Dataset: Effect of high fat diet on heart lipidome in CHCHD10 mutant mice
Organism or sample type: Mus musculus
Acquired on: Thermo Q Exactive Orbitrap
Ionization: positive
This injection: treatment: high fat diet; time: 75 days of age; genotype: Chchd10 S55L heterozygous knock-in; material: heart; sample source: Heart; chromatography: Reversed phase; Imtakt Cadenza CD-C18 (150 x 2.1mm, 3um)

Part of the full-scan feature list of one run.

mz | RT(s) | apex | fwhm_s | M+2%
258.110 | 111 | 5.9e7 | 5 | 1
348.070 | 111 | 4.1e7 | 5 | 3
357.249 | 111 | 1.2e7 | 7 | 2
357.212 | 112 | 1.1e7 | 6 | -
349.054 | 112 | 8.2e6 | 7 | 2
296.065 | 113 | 4.6e7 | 6 | -
280.091 | 113 | 1.2e7 | 7 | -
348.930 | 118 | 6.4e6 | 6 | -
307.043 | 120 | 2.8e7 | 9 | 7
263.146 | 120 | 2.2e7 | 8 | -
268.103 | 123 | 9.9e6 | 8 | -
360.274 | 167 | 7.4e6 | 11 | 2
386.289 | 192 | 7.8e6 | 11 | 3
376.258 | 198 | 2.1e8 | 10 | 3
477.379 | 198 | 1.4e8 | 10 | 5
393.285 | 198 | 1.1e8 | 10 | 3
463.363 | 198 | 4.1e7 | 10 | 5
436.316 | 198 | 2.3e7 | 10 | 4
421.316 | 198 | 9.4e6 | 8 | 4
388.305 | 218 | 8.5e6 | 13 | 3
414.321 | 245 | 7.1e6 | 13 | 3
372.310 | 282 | 6.5e6 | 9 | 3
416.336 | 298 | 1.1e7 | 15 | 4
568.339 | 301 | 2.8e7 | 7 | 6
448.341 | 312 | 1.1e7 | 8 | 5
544.339 | 315 | 7.4e7 | 7 | 6
526.292 | 315 | 1.6e7 | 8 | 5
424.341 | 319 | 7.1e6 | 8 | 4
520.339 | 322 | 2.1e8 | 8 | 5
442.352 | 322 | 2.6e7 | 13 | -
542.321 | 322 | 1.6e7 | 8 | -
558.294 | 322 | 6.2e6 | 8 | 9
570.354 | 324 | 7.7e6 | 7 | 6
502.292 | 326 | 1.3e7 | 7 | 5
282.278 | 331 | 7.0e6 | 8 | 2
520.339 | 333 | 1.4e8 | 8 | 5
542.320 | 333 | 1.4e7 | 7 | -
478.292 | 333 | 6.4e6 | 7 | 5
398.326 | 338 | 6.2e6 | 8 | 4
546.355 | 340 | 9.9e6 | 7 | 7
570.355 | 342 | 6.9e6 | 7 | 8
424.341 | 348 | 1.0e7 | 8 | 4
400.341 | 352 | 2.7e7 | 7 | 3
496.339 | 356 | 3.1e7 | 8 | 4
426.357 | 361 | 2.7e7 | 8 | 4
444.367 | 366 | 2.0e7 | 12 | 5
522.355 | 367 | 9.9e7 | 8 | 5
544.337 | 367 | 9.4e6 | 7 | -
496.339 | 370 | 7.0e8 | 8 | 5
518.321 | 370 | 5.4e7 | 8 | 4
991.670 | 370 | 2.1e7 | 6 | 22
534.295 | 370 | 1.9e7 | 8 | 7
1013.652 | 370 | 9.0e6 | 7 | 19
470.383 | 373 | 1.4e7 | 13 | 5
452.372 | 373 | 7.1e6 | 8 | 5
594.375 | 374 | 7.3e6 | 14 | 7
1024.730 | 376 | 6.6e6 | 7 | 20
529.398 | 377 | 4.7e8 | 8 | 5
1057.789 | 377 | 1.0e7 | 6 | 17
551.380 | 378 | 3.8e7 | 9 | 5
528.392 | 378 | 3.0e7 | 8 | -
567.354 | 378 | 1.4e7 | 9 | 8
548.370 | 378 | 6.6e6 | 8 | 42
522.355 | 380 | 1.1e8 | 9 | 5
544.336 | 380 | 1.2e7 | 8 | 4
454.292 | 383 | 1.8e7 | 8 | 4
666.433 | 389 | 7.7e6 | 9 | 8
487.352 | 391 | 6.8e7 | 8 | 4
509.334 | 391 | 1.1e7 | 9 | 4
480.308 | 392 | 1.8e7 | 8 | 4
548.370 | 392 | 7.0e6 | 7 | -
480.344 | 395 | 1.8e7 | 8 | 4
583.323 | 397 | 8.2e6 | 8 | 7
637.304 | 401 | 2.8e7 | 7 | 8
682.362 | 401 | 1.7e7 | 8 | 9
654.331 | 402 | 3.1e7 | 7 | 8
426.357 | 402 | 7.8e6 | 9 | 4
510.355 | 407 | 7.8e6 | 8 | 5
650.439 | 414 | 9.7e6 | 11 | 8
438.297 | 414 | 9.6e6 | 8 | 3
428.373 | 420 | 3.0e7 | 8 | 4
454.389 | 425 | 1.4e7 | 8 | 5
298.346 | 427 | 1.0e7 | 11 | 2
524.371 | 429 | 2.7e7 | 10 | 5
284.331 | 431 | 6.3e6 | 10 | 2
546.352 | 447 | 7.8e7 | 12 | 5
563.330 | 447 | 6.7e6 | 12 | -
622.407 | 447 | 6.3e6 | 13 | 6
524.370 | 449 | 1.4e9 | 9 | 5
1047.732 | 449 | 9.5e7 | 7 | 19
1069.714 | 449 | 3.0e7 | 8 | 18
562.326 | 451 | 2.3e7 | 12 | -
482.324 | 467 | 7.6e7 | 9 | 5
504.306 | 467 | 1.5e7 | 11 | 5
963.640 | 467 | 6.3e6 | 7 | 15
466.329 | 510 | 6.9e6 | 10 | 4
523.361 | 527 | 7.2e6 | 7 | -
338.341 | 746 | 6.4e7 | 11 | 3
675.675 | 746 | 2.9e7 | 10 | 12
778.537 | 810 | 6.9e6 | 12 | -
854.567 | 819 | 3.0e7 | 12 | 16
780.552 | 819 | 1.9e7 | 12 | 13
804.552 | 834 | 8.7e6 | 26 | -
701.557 | 850 | 2.2e7 | 13 | 11
754.536 | 850 | 1.0e7 | 13 | 12
830.567 | 853 | 5.1e8 | 13 | 15
852.548 | 853 | 4.3e7 | 13 | 16
868.522 | 853 | 1.1e7 | 13 | 21
780.551 | 863 | 2.5e7 | 20 | -
876.557 | 863 | 1.0e7 | 13 | 17
599.502 | 863 | 9.7e6 | 12 | 10
881.512 | 863 | 7.7e6 | 12 | 16
625.517 | 871 | 1.0e7 | 12 | 10
907.528 | 871 | 8.6e6 | 13 | 16
902.573 | 872 | 1.2e7 | 13 | 17
804.552 | 872 | 7.1e6 | 13 | -
730.536 | 876 | 3.4e7 | 13 | 11
792.552 | 886 | 6.4e6 | 13 | 13
856.582 | 887 | 9.7e6 | 15 | 18
756.552 | 890 | 6.2e7 | 24 | 14
806.567 | 893 | 7.7e8 | 13 | 14
828.548 | 893 | 5.2e7 | 13 | -
844.523 | 893 | 1.3e7 | 13 | 22
832.582 | 901 | 5.1e7 | 13 | 17
788.520 | 904 | 6.0e7 | 13 | 14
780.552 | 904 | 3.2e7 | 14 | -
810.500 | 905 | 1.3e7 | 13 | 14
689.558 | 908 | 2.9e7 | 13 | 11
638.498 | 913 | 1.2e7 | 18 | 10
738.505 | 915 | 6.4e6 | 12 | 13
820.522 | 918 | 1.6e7 | 16 | -
856.582 | 918 | 7.9e6 | 12 | -
804.548 | 919 | 6.5e7 | 16 | -
782.568 | 921 | 1.5e9 | 14 | 13
570.546 | 922 | 1.9e7 | 12 | 8
847.601 | 922 | 1.0e7 | 12 | 12
768.553 | 927 | 8.5e6 | 13 | 13
575.502 | 930 | 1.8e7 | 13 | 10
764.543 | 930 | 1.1e7 | 12 | 13
719.568 | 932 | 1.7e7 | 13 | 11
769.498 | 932 | 7.4e6 | 12 | 13
531.407 | 934 | 1.3e7 | 20 | 6
1181.750 | 941 | 9.6e6 | 13 | 27
764.521 | 944 | 4.4e7 | 12 | 13
755.555 | 944 | 2.7e7 | 15 | -
786.502 | 944 | 7.9e6 | 12 | -
858.599 | 944 | 6.3e6 | 14 | 18
756.554 | 948 | 5.9e7 | 14 | 11
854.565 | 950 | 8.6e6 | 9 | -
790.536 | 950 | 7.2e6 | 12 | -
744.552 | 951 | 1.8e7 | 13 | 13
844.524 | 955 | 1.4e7 | 21 | 22
810.585 | 956 | 2.2e7 | 15 | -
828.549 | 957 | 6.0e7 | 21 | 18
806.568 | 960 | 2.9e9 | 14 | 17
807.650 | 960 | 7.5e6 | 15 | -
570.546 | 963 | 3.3e7 | 12 | 10
806.647 | 963 | 1.8e7 | 15 | -
759.587 | 964 | 1.6e7 | 13 | 11
806.631 | 964 | 1.0e7 | 15 | -
742.560 | 964 | 6.6e6 | 13 | -
770.568 | 965 | 1.3e7 | 16 | 12
832.582 | 969 | 2.9e8 | 14 | 16
928.589 | 969 | 1.2e7 | 12 | 22
740.521 | 970 | 6.4e7 | 12 | 13
651.534 | 970 | 9.2e6 | 12 | 12
854.564 | 971 | 1.1e7 | 13 | 18
762.503 | 971 | 8.5e6 | 10 | -
772.526 | 975 | 2.7e7 | 12 | 13
706.536 | 980 | 1.1e8 | 13 | 10
725.555 | 980 | 5.7e7 | 9 | 10
703.574 | 985 | 1.4e9 | 13 | 11
858.598 | 985 | 2.3e7 | 12 | 17
858.524 | 986 | 1.8e7 | 10 | -
836.542 | 990 | 4.3e8 | 11 | 15
738.645 | 990 | 2.7e8 | 11 | 11
732.552 | 990 | 1.3e8 | 22 | 12
737.640 | 990 | 1.1e7 | 13 | -
651.534 | 990 | 1.1e7 | 11 | -
804.550 | 993 | 2.2e7 | 9 | -
782.492 | 994 | 2.2e7 | 15 | 15
782.568 | 996 | 3.9e9 | 14 | 13
782.628 | 999 | 1.8e7 | 13 | 11
904.589 | 1001 | 5.4e8 | 11 | 16
627.534 | 1002 | 4.8e8 | 11 | 11
887.563 | 1002 | 2.5e8 | 11 | 17
729.589 | 1002 | 1.6e8 | 13 | 12
909.544 | 1002 | 1.1e7 | 16 | 22
808.583 | 1003 | 1.5e9 | 13 | 15
653.549 | 1006 | 7.6e6 | 10 | 12
764.521 | 1007 | 7.6e8 | 10 | 13
930.604 | 1007 | 1.1e7 | 11 | -
623.503 | 1007 | 1.1e7 | 10 | -
834.599 | 1009 | 5.6e7 | 22 | -
836.603 | 1009 | 9.6e6 | 19 | -
786.502 | 1009 | 6.1e6 | 9 | -
748.526 | 1010 | 1.3e7 | 11 | -
812.517 | 1010 | 6.3e6 | 5 | -
790.536 | 1011 | 5.0e8 | 11 | 14
790.572 | 1015 | 3.5e8 | 11 | 15
758.568 | 1017 | 5.0e9 | 13 | 13
780.550 | 1017 | 2.1e7 | 18 | -
758.660 | 1019 | 1.2e7 | 13 | -
812.542 | 1021 | 1.1e8 | 13 | 15
603.534 | 1021 | 5.5e7 | 11 | 10
863.563 | 1021 | 2.4e7 | 11 | 20
766.558 | 1022 | 5.7e7 | 11 | 12
880.589 | 1022 | 4.2e7 | 11 | 15
749.533 | 1022 | 2.2e7 | 13 | 11
577.518 | 1023 | 1.0e8 | 13 | 10
784.583 | 1025 | 2.6e9 | 13 | 13
816.588 | 1025 | 3.7e7 | 11 | -
820.582 | 1025 | 3.0e7 | 13 | 19
838.557 | 1026 | 3.5e7 | 14 | 17
816.552 | 1027 | 9.3e6 | 10 | 21
796.581 | 1033 | 1.1e7 | 12 | 13
705.589 | 1034 | 1.2e8 | 10 | 11
762.503 | 1037 | 9.0e6 | 9 | -
810.596 | 1038 | 3.7e8 | 11 | 12
740.522 | 1038 | 3.6e8 | 9 | 12
792.588 | 1038 | 3.1e8 | 10 | 14
599.502 | 1038 | 7.2e6 | 9 | 7
788.543 | 1040 | 6.1e7 | 11 | -
808.583 | 1041 | 8.5e8 | 11 | -
818.603 | 1041 | 6.3e7 | 10 | 14
603.534 | 1041 | 2.7e7 | 20 | 13
720.553 | 1041 | 2.5e7 | 10 | 13
766.537 | 1042 | 6.1e8 | 11 | 13
625.519 | 1042 | 9.3e6 | 11 | -
753.612 | 1046 | 4.0e8 | 11 | 11
752.606 | 1046 | 2.6e7 | 13 | -
717.589 | 1047 | 6.6e7 | 11 | 11
834.599 | 1047 | 6.5e7 | 23 | -
792.553 | 1047 | 2.3e7 | 15 | 14
906.605 | 1048 | 6.2e7 | 10 | 16
629.549 | 1048 | 6.0e7 | 11 | 11
889.578 | 1048 | 2.9e7 | 11 | 17
766.572 | 1049 | 6.6e8 | 10 | 14
746.568 | 1050 | 3.7e7 | 11 | -
792.588 | 1054 | 2.6e8 | 13 | -
796.583 | 1054 | 1.5e8 | 11 | 15
738.504 | 1055 | 6.4e6 | 9 | -
822.598 | 1056 | 2.1e7 | 11 | 17
716.521 | 1057 | 2.9e8 | 10 | 11
575.503 | 1057 | 8.1e6 | 9 | -
692.558 | 1057 | 6.6e6 | 9 | 12
770.508 | 1060 | 1.5e7 | 14 | 13
607.508 | 1060 | 6.9e6 | 10 | 14
748.526 | 1061 | 1.1e9 | 10 | 13
743.605 | 1061 | 8.4e6 | 10 | 16
838.557 | 1062 | 8.2e7 | 13 | 16
778.536 | 1062 | 2.5e7 | 9 | -
747.601 | 1062 | 7.4e6 | 11 | -
742.538 | 1063 | 3.6e8 | 10 | 11
601.519 | 1063 | 8.1e6 | 10 | -
814.558 | 1065 | 2.3e7 | 13 | 11
774.542 | 1067 | 4.4e8 | 10 | 14
768.589 | 1068 | 2.7e8 | 9 | 14
796.525 | 1068 | 1.0e7 | 9 | 12
742.573 | 1069 | 1.6e8 | 9 | 13
794.604 | 1070 | 2.2e8 | 9 | 14
798.599 | 1070 | 2.3e7 | 13 | 14
804.587 | 1070 | 6.8e6 | 9 | 24
772.584 | 1071 | 2.4e8 | 10 | 12
810.599 | 1072 | 3.7e8 | 14 | 14
820.621 | 1072 | 1.3e7 | 15 | 15
860.615 | 1072 | 1.1e7 | 13 | -
932.621 | 1075 | 1.9e7 | 11 | 21
915.597 | 1075 | 7.5e6 | 11 | 33
655.565 | 1076 | 1.5e7 | 11 | 16
834.599 | 1077 | 4.7e9 | 13 | 16
766.537 | 1078 | 1.6e8 | 11 | 17
906.605 | 1078 | 2.4e7 | 10 | 17
629.549 | 1078 | 2.3e7 | 11 | 14
889.579 | 1078 | 1.2e7 | 10 | 18
856.581 | 1080 | 2.9e7 | 16 | 18
536.165 | 1080 | 1.1e7 | 10 | 26
777.561 | 1081 | 1.6e7 | 10 | -
550.627 | 1081 | 8.5e6 | 9 | -
711.565 | 1083 | 8.9e7 | 9 | 11
792.552 | 1084 | 1.3e8 | 9 | 14
744.588 | 1086 | 6.4e7 | 9 | 13
792.588 | 1087 | 1.1e8 | 9 | -
769.554 | 1087 | 1.0e7 | 20 | -
770.603 | 1088 | 3.1e7 | 9 | 9
754.536 | 1088 | 2.3e7 | 9 | -
746.508 | 1088 | 1.1e7 | 9 | -
724.527 | 1089 | 4.3e8 | 10 | 12
756.549 | 1091 | 1.4e7 | 9 | -
822.598 | 1091 | 8.0e6 | 10 | 27
818.603 | 1091 | 7.9e6 | 16 | -
734.568 | 1092 | 1.8e9 | 9 | 12
840.573 | 1092 | 5.1e7 | 10 | 17
772.525 | 1092 | 7.4e6 | 9 | -
750.542 | 1094 | 3.4e8 | 10 | 12
799.602 | 1094 | 7.2e6 | 9 | -
782.566 | 1095 | 1.7e7 | 10 | -
760.584 | 1096 | 3.4e9 | 10 | 13
731.605 | 1096 | 5.2e8 | 10 | 12
605.550 | 1096 | 8.5e6 | 8 | -
513.536 | 1098 | 6.6e7 | 10 | 9
531.547 | 1098 | 3.7e7 | 10 | 9
776.557 | 1098 | 2.8e7 | 10 | -
810.599 | 1102 | 7.1e9 | 13 | 15
832.580 | 1103 | 2.3e7 | 11 | -
795.607 | 1104 | 1.2e7 | 25 | -
836.614 | 1107 | 6.5e8 | 11 | 15
730.537 | 1107 | 9.8e6 | 11 | -
768.553 | 1108 | 2.7e7 | 11 | 12
818.567 | 1109 | 7.1e6 | 10 | -
700.527 | 1110 | 5.0e7 | 9 | 13
783.638 | 1110 | 9.5e6 | 7 | -
792.553 | 1111 | 2.6e9 | 9 | 14
757.621 | 1111 | 1.3e8 | 8 | 14
752.558 | 1111 | 3.7e7 | 9 | 12
651.534 | 1111 | 3.5e7 | 9 | 10
762.542 | 1111 | 1.6e7 | 8 | 17
814.534 | 1111 | 1.6e7 | 9 | 18
778.573 | 1111 | 1.2e7 | 8 | -
790.558 | 1114 | 2.9e7 | 8 | -
726.543 | 1114 | 2.6e7 | 10 | 9
809.650 | 1114 | 6.1e6 | 5 | -
794.603 | 1116 | 1.9e7 | 26 | -
818.606 | 1116 | 1.4e7 | 11 | -
786.539 | 1117 | 3.7e7 | 16 | 23
605.549 | 1118 | 7.3e6 | 16 | -
786.600 | 1119 | 9.4e9 | 15 | 13
786.460 | 1122 | 7.9e6 | 14 | -
786.718 | 1123 | 1.2e7 | 15 | -
848.618 | 1125 | 7.0e6 | 13 | -
750.542 | 1126 | 1.3e8 | 9 | 14
808.580 | 1126 | 3.2e7 | 15 | -
824.615 | 1128 | 7.6e6 | 10 | -
718.537 | 1130 | 7.9e7 | 10 | 11
776.558 | 1130 | 3.2e7 | 9 | -
732.608 | 1130 | 8.9e6 | 24 | -
862.630 | 1131 | 4.7e7 | 9 | 15
796.619 | 1133 | 5.2e7 | 11 | 15
820.620 | 1133 | 2.6e7 | 11 | -
790.531 | 1133 | 1.7e7 | 16 | -
768.553 | 1134 | 3.1e9 | 11 | 13
627.534 | 1134 | 5.4e7 | 11 | 10
869.671 | 1134 | 8.4e6 | 11 | 22
836.614 | 1135 | 9.8e8 | 11 | 16
733.621 | 1135 | 2.8e7 | 11 | 15
738.543 | 1136 | 8.0e6 | 13 | -
794.568 | 1138 | 1.8e8 | 10 | 14
812.615 | 1140 | 2.1e9 | 11 | 15
718.574 | 1140 | 3.9e7 | 10 | -
748.584 | 1140 | 1.6e7 | 11 | -
774.599 | 1142 | 1.4e8 | 10 | 13
744.588 | 1143 | 1.3e8 | 9 | -
772.585 | 1143 | 7.1e6 | 11 | -
745.620 | 1145 | 6.2e7 | 10 | 12
794.605 | 1145 | 5.7e7 | 10 | -
824.614 | 1146 | 6.0e7 | 9 | 15
792.626 | 1146 | 7.2e6 | 9 | -
766.534 | 1148 | 1.8e7 | 15 | -
829.677 | 1148 | 6.0e6 | 9 | -
744.553 | 1149 | 2.0e9 | 11 | 12
603.534 | 1149 | 4.5e7 | 11 | 9
538.519 | 1149 | 1.0e7 | 10 | -
520.508 | 1150 | 1.6e7 | 10 | 9
802.573 | 1151 | 9.5e6 | 10 | 18
782.568 | 1151 | 6.5e6 | 15 | -
845.674 | 1151 | 6.0e6 | 11 | 17
776.558 | 1153 | 8.2e8 | 10 | 14
720.589 | 1153 | 8.1e7 | 10 | 11
771.637 | 1153 | 2.8e7 | 10 | 10
658.539 | 1153 | 1.6e7 | 11 | 12
582.509 | 1153 | 8.0e6 | 10 | -
806.568 | 1153 | 7.6e6 | 11 | -
752.557 | 1154 | 1.5e8 | 10 | -
746.604 | 1155 | 1.5e8 | 11 | 12
798.539 | 1156 | 1.0e7 | 10 | -
796.619 | 1157 | 7.4e7 | 9 | 14
770.605 | 1158 | 2.1e7 | 11 | -
822.635 | 1158 | 1.8e7 | 10 | 13
800.615 | 1159 | 1.6e8 | 10 | 14
610.183 | 1159 | 3.0e7 | 9 | 38
838.630 | 1161 | 1.1e9 | 10 | 16
860.612 | 1161 | 8.6e6 | 9 | -
564.534 | 1161 | 8.0e6 | 10 | 6
546.524 | 1161 | 7.6e6 | 10 | -
862.630 | 1162 | 2.3e7 | 10 | -
608.524 | 1163 | 1.5e7 | 16 | -
794.568 | 1164 | 9.5e8 | 9 | 14
653.549 | 1164 | 1.3e7 | 9 | 12
816.550 | 1165 | 1.7e7 | 10 | 18
755.573 | 1166 | 1.6e7 | 16 | 5
781.588 | 1166 | 6.3e6 | 18 | -
770.568 | 1169 | 1.6e8 | 10 | 13
864.646 | 1169 | 1.4e7 | 24 | 18
820.619 | 1171 | 1.2e7 | 8 | -
634.540 | 1172 | 9.8e7 | 8 | 10
772.620 | 1172 | 2.1e7 | 9 | 11
663.453 | 1173 | 2.2e8 | 8 | 11
764.573 | 1173 | 1.0e8 | 7 | 15
750.558 | 1173 | 4.3e7 | 7 | -
680.479 | 1173 | 3.5e7 | 8 | 12
